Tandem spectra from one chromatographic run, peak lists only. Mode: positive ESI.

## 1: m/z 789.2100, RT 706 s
- Strong: 789.210
- Weak: 740.514,725.832,725.504,563.379,562.375,505.336,504.330,475.810,475.308,447.297,446.288,438.289,417.266,409.271,389.253,175.137,117.095

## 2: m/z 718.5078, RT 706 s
- Strong: 714.982,679.462,621.421,563.379,554.376,525.355,505.337,496.333,467.312,447.296,438.292,409.269,389.255,380.249,233.178,175.137,157.127,117.096

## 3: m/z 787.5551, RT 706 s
- Strong: 740.513,740.173,679.460,533.353,505.333,504.833,504.328,475.304,467.310,447.295,446.289,438.291,417.266,389.255,175.138,157.126,117.096,99.085

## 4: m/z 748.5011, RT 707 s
- Strong: 726.171,725.835,725.501
- Medium: 745.514,745.181,744.846,726.838,726.507
- Weak: 746.844,746.517,746.183,745.844,744.503,727.509,727.173,725.355,233.179,117.098

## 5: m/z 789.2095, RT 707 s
- Strong: 789.209
- Weak: 740.510,737.506,725.839,621.419,562.372,505.336,504.332,496.330,475.309,467.314,447.296,446.287,417.267,409.269,380.250,175.137,117.096

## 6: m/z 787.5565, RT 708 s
- Strong: 740.506,737.510,725.501,679.462,621.418,591.396,562.377,525.354,505.338,504.330,475.307,447.290,446.288,438.290,409.273,233.179,175.138,117.095

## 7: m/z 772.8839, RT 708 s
- Strong: 726.173,725.837,725.500
- Medium: 737.502,679.464,569.382,540.361,511.343,505.338,482.317,467.312,453.297,447.296,438.292,424.275,389.255,175.137,117.095

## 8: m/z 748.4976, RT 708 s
- Strong: 745.182,726.170,725.835,725.501
- Medium: 745.849,745.516,744.848,726.837,726.504
- Weak: 748.498,746.842,746.518,746.185,727.503,727.173,725.658,563.383,496.334

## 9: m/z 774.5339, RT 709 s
- Strong: 774.534
- Medium: 725.500
- Weak: 737.505,726.175,725.835,679.461,540.360,511.337,496.331,482.319,467.311,453.297,438.290,424.275,409.271,395.257,175.138,117.096

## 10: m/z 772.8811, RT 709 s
- Strong: 737.507,726.171,725.833,725.503,482.318,467.310,453.297,424.277,117.095
- Medium: 709.477,679.461,563.382,511.340,505.336,496.331,447.296,438.293,175.136

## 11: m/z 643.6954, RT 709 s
- Strong: 641.677,641.424,640.914,640.415,554.370,525.854,496.328,489.327,483.310,467.313,439.286,409.273,402.267,133.091
- Medium: 460.300,396.241,363.203,175.132

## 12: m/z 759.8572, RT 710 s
- Strong: 759.858
- Medium: 740.843,740.511,740.176
- Weak: 737.505,563.379,547.373,518.346,505.335,489.325,467.312,460.299,447.294,438.291,409.272,402.265,175.139,117.095

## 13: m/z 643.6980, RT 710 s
- Strong: 641.419,640.919,640.412,583.383,576.393,554.367,541.347,525.861,518.844,512.334,496.333,467.818,447.296,438.292,402.263,380.251,233.179,133.090

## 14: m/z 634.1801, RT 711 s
- Strong: 634.179
- Medium: 226.956
- Weak: 632.411,631.409,630.932,554.376,519.336,504.336,490.315,460.307,453.295,438.793,438.290,431.285,424.273,417.262,158.967,90.982

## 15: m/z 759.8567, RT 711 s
- Strong: 759.859
- Medium: 740.512,740.175
- Weak: 740.848,723.486,547.372,489.323,467.815,467.313,460.306,447.293,438.292,431.284,409.270,389.255,175.137,157.128,117.095

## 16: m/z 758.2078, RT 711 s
- Strong: 755.522,755.189,754.852,740.843,740.511,740.176,723.496,679.463,665.443,621.425,489.325,460.305,438.289,402.262,389.250,175.137,117.094
- Medium: 431.283

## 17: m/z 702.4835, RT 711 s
- Strong: 702.479,700.476,700.218,699.959,698.956,682.214,681.963,679.469,490.310,482.318,447.286,409.267,389.256,380.247,233.176,226.955,133.090,117.095

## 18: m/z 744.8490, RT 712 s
- Strong: 744.848,726.170,725.836,725.502
- Medium: 741.511,741.178,726.840,726.506,621.422,467.312,438.291,117.095
- Weak: 740.849,737.508,679.464,525.352,496.335,409.268

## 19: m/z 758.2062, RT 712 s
- Strong: 755.520,755.183,754.850,740.509,740.175,737.505,518.347,496.335,491.318,489.325,467.315,460.306,447.296,438.290,431.283,402.265,175.136,117.096

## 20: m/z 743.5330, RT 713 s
- Strong: 740.844,740.511,740.177,725.835,725.499
- Medium: 741.511,741.177,726.171
- Weak: 737.507,726.502,621.420,525.351,505.333,496.333,447.296,438.292,409.270,389.253

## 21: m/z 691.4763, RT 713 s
- Strong: 689.717,689.461,689.211,688.962,584.389,563.368,533.343,468.306,453.298,439.279,409.267,117.095
- Medium: 688.709,679.462,467.310,461.294,446.284,233.180

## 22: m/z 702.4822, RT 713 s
- Strong: 702.482,700.219,699.963,699.458,698.958,681.965,606.392,563.370,554.376,505.327,496.335,447.288,431.282,389.248,233.178,226.957,186.128,117.096

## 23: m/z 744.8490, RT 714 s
- Strong: 744.848,725.835
- Medium: 741.181,726.503,726.170,725.502,438.292
- Weak: 741.513,737.505,679.462,621.422,554.377,525.355,505.339,496.335,467.314,409.269,117.096

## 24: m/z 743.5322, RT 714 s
- Strong: 740.846,740.510,740.176,725.836,725.501
- Medium: 741.514,741.179,737.504,726.170,679.458,621.421,496.335,467.314,447.295,438.290,409.269,389.254,117.096

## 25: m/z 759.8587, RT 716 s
- Strong: 759.859
- Weak: 737.502,723.491,679.463,665.447,621.422,525.354,518.346,496.335,489.323,467.315,460.305,447.295,438.293,431.283,409.270,402.262,117.095

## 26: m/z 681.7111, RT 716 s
- Strong: 681.711
- Medium: 678.459
- Weak: 679.458,678.704,678.204,667.427,606.401,584.379,533.355,526.339,504.333,497.326,468.308,461.291,446.286,395.253,388.246,89.066

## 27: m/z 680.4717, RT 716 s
- Strong: 678.964,678.708,678.455,678.209,677.957,677.459,677.412,676.962,117.096
- Medium: 677.210,621.421,519.335,504.333,468.305,439.281,417.269,396.247,381.242

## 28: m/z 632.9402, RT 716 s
- Strong: 631.401,548.359,467.313,438.291,226.956,158.970,151.089
- Medium: 609.386,577.380,554.384,526.353,525.852,525.356,490.311,453.294,435.266,400.268,389.254

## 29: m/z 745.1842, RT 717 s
- Strong: 745.183
- Medium: 725.834,725.500
- Weak: 737.507,726.171,679.462,621.420,554.374,525.354,505.338,496.333,467.311,447.296,438.291,409.270,389.255,380.249,117.096

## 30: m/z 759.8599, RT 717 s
- Strong: 759.859
- Weak: 737.505,723.485,621.421,547.366,518.347,496.333,489.324,467.313,460.304,438.292,433.279,431.284,409.272,402.261,380.249,175.137,117.096

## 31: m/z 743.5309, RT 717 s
- Strong: 740.845,740.510,740.176,737.506,725.838,725.503,679.465,621.420,525.355,505.338,496.332,467.312,447.296,438.291,409.270,389.254,380.250,117.096

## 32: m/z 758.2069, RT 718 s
- Strong: 737.504,723.490,679.469,563.377,518.345,505.337,496.336,489.326,467.313,460.304,447.296,438.294,433.280,431.286,409.270,402.261,175.137,117.096

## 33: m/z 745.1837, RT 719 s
- Strong: 745.184
- Weak: 737.505,725.836,725.501,679.462,621.421,563.382,525.354,505.339,496.834,496.333,467.313,447.294,438.793,438.291,409.269,389.254,380.249

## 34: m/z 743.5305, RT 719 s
- Strong: 740.508,737.505,679.461,621.421,563.378,554.377,525.354,505.339,496.334,467.813,467.313,447.295,438.792,438.292,409.271,389.254,380.251,117.096

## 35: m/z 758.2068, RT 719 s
- Strong: 737.504,723.490,621.420,547.367,518.346,496.334,489.326,467.315,460.305,447.294,438.293,433.280,431.283,409.271,402.262,389.251,175.137,117.096

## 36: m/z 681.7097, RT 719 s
- Strong: 681.710
- Weak: 679.467,678.449,678.205,569.381,563.368,548.354,533.354,525.351,467.311,447.293,446.287,438.286,432.276,417.267,409.271,388.250,117.096

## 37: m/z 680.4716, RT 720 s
- Strong: 678.416,678.228,677.951,677.418,677.215,659.945,569.379,475.304,175.136,133.090,117.095
- Medium: 591.392,555.366,526.343,512.326,483.315,467.306,377.214

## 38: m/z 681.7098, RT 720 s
- Strong: 681.712
- Weak: 679.460,621.417,607.401,525.357,519.338,512.326,511.344,467.308,453.294,439.280,438.290,431.278,424.277,417.268,388.246,313.199,117.094

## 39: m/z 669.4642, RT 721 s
- Strong: 667.449,667.205,666.956,666.712,666.459,666.212,665.961
- Medium: 667.952,584.389,562.373,526.346,497.326,468.303,453.297,417.269,405.248,395.253,226.955

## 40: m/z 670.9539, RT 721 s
- Strong: 670.954
- Weak: 669.435,668.130,667.704,667.448,613.413,562.368,555.866,540.358,504.832,504.337,490.317,475.305,468.305,461.294,432.273,417.269,381.240

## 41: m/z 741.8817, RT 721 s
- Strong: 737.506,679.462,621.420,563.379,554.375,525.353,505.337,496.834,496.334,467.815,467.312,447.296,438.792,438.291,409.271,389.254,380.250,117.096

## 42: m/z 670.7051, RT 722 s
- Strong: 670.704
- Weak: 667.447,667.202,577.378,569.378,533.347,519.331,504.832,482.316,475.309,468.302,467.308,460.305,446.294,439.280,175.136,133.090,117.097

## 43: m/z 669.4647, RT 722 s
- Strong: 666.459,666.210,665.954
- Medium: 667.449,667.201,666.955,666.709,533.851,511.335,505.333,497.324,475.305,446.289,439.279,389.251,226.955,157.127,117.096

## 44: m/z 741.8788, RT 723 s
- Strong: 737.506,679.462,621.420,563.377,554.376,525.356,505.337,496.833,496.333,467.813,467.312,447.296,438.793,438.291,409.270,389.254,380.250,117.096

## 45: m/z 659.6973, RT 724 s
- Strong: 659.698
- Weak: 656.443,656.194,554.371,540.358,525.351,497.328,496.335,482.315,475.305,453.797,453.298,438.293,409.270,226.955,175.137,158.969,117.096

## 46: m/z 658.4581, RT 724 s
- Strong: 656.695,656.442,656.192,655.942
- Medium: 651.437,533.353,525.353,505.336,497.331,496.331,482.316,475.313,453.292,446.287,438.290,409.271,175.137,117.096

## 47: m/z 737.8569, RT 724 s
- Strong: 679.466,621.422,563.380,554.377,525.355,505.339,496.333,467.313,447.295,438.291,409.272,389.255,380.249,233.179,186.128,175.137,117.096
- Medium: 108.091

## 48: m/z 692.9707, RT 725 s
- Strong: 692.968
- Medium: 691.465,583.402,554.872,554.377,525.355,518.346,496.334,467.307,447.295,438.292,409.273,380.249,175.138,117.096,87.049
- Weak: 496.833,489.326

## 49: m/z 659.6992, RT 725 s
- Strong: 659.697
- Weak: 656.450,656.195,555.371,533.346,525.358,496.336,489.323,482.317,467.311,453.296,446.291,439.283,438.293,424.273,409.268,395.258,133.090

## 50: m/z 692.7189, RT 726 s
- Strong: 692.715
- Medium: 679.463,583.395,554.371,525.357,496.334,467.310,447.296,438.289,409.272,389.249,380.249,175.137
- Weak: 554.875,525.853,505.338,489.326,409.774

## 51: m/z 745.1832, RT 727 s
- Strong: 745.183
- Weak: 737.505,679.462,621.420,563.379,554.375,525.354,505.337,496.835,496.333,467.814,467.313,447.296,438.291,409.270,389.254,380.249,117.096

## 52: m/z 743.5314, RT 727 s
- Strong: 737.504,679.463,621.422,563.379,554.376,525.854,525.355,505.337,496.332,467.312,447.296,438.792,438.291,409.271,389.255,380.250,175.137,117.096

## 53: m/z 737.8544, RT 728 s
- Strong: 679.463,621.422,563.380,554.375,525.354,505.337,496.334,467.313,447.295,438.291,409.271,389.255,380.250,233.179,175.137,117.096
- Medium: 186.128,157.125

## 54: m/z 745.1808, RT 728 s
- Strong: 745.181
- Medium: 438.289
- Weak: 737.502,679.461,621.420,563.377,554.373,525.352,505.336,496.834,496.332,467.812,467.311,447.295,438.791,409.268,389.253,380.248

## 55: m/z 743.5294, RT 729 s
- Strong: 737.503,679.460,621.419,563.378,554.373,525.353,505.336,496.331,467.812,467.311,447.293,438.792,438.290,409.269,389.253,380.249,175.137,117.095

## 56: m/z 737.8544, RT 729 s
- Strong: 679.460,621.418,563.377,554.373,525.352,505.336,496.332,467.310,447.294,438.290,409.269,389.252,380.248,233.178,186.127,175.136,157.125,117.096

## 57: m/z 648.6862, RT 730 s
- Strong: 648.687
- Medium: 117.095
- Weak: 645.686,645.433,645.188,525.354,496.325,467.307,463.289,460.299,438.291,431.280,424.271,410.261,409.268,402.257,226.955,175.135

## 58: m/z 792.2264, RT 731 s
- Strong: 767.510,745.514,745.180,744.848,737.501,709.467,563.376,540.361,511.337,496.331,482.314,467.307,453.293,438.290,424.271,175.136,157.125,117.095

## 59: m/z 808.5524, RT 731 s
- Strong: 808.554
- Weak: 795.542,554.375,533.346,505.335,504.328,496.329,475.306,467.308,447.292,446.285,438.289,417.266,409.268,175.136,157.126,117.095,99.085

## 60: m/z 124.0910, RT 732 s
- Strong: 124.091
- Medium: 122.101,83.065
- Weak: 121.097,108.077,107.076,106.071

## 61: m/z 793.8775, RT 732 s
- Strong: 793.878
- Weak: 767.514,745.514,745.181,744.845,737.498,540.356,511.336,482.316,467.310,453.295,438.290,424.273,409.266,380.246,175.136,157.126,117.096

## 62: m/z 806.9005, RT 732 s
- Strong: 795.545,737.502,695.454,621.421,591.392,563.375,533.350,505.332,504.329,475.311,467.313,447.295,446.287,438.290,409.268,175.136,117.096,99.085

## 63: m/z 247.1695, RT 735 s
- Strong: 124.091
- Medium: 165.116,148.091
- Weak: 206.144,189.118,125.094,107.064,83.065

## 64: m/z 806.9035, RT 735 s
- Strong: 475.308,438.292,417.268,405.250,389.250,226.952,175.136,157.125,117.095,115.080,99.085
- Medium: 737.498,621.416,562.367,521.332,504.335,489.322,215.151

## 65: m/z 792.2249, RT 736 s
- Strong: 767.524,745.185,744.841,737.500,621.415,593.388,569.379,535.343,496.837,496.330,419.262,409.271,233.178,186.128,175.138,157.127,117.095,99.086

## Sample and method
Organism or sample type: Mus musculus
Instrument: impact
Study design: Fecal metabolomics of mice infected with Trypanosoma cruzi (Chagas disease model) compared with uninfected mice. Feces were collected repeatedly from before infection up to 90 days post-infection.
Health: healthy
Infection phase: post
Latitude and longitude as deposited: 32.84 N, 117.26 W
Method: LC-MS C18 positive ESI, maXis Impact
Material: feces
Treatment: uninfected control
Time: day 3 post-infection
Extract: 50% methanol
Tags: Chagas, fecal, Trypanosoma cruzi
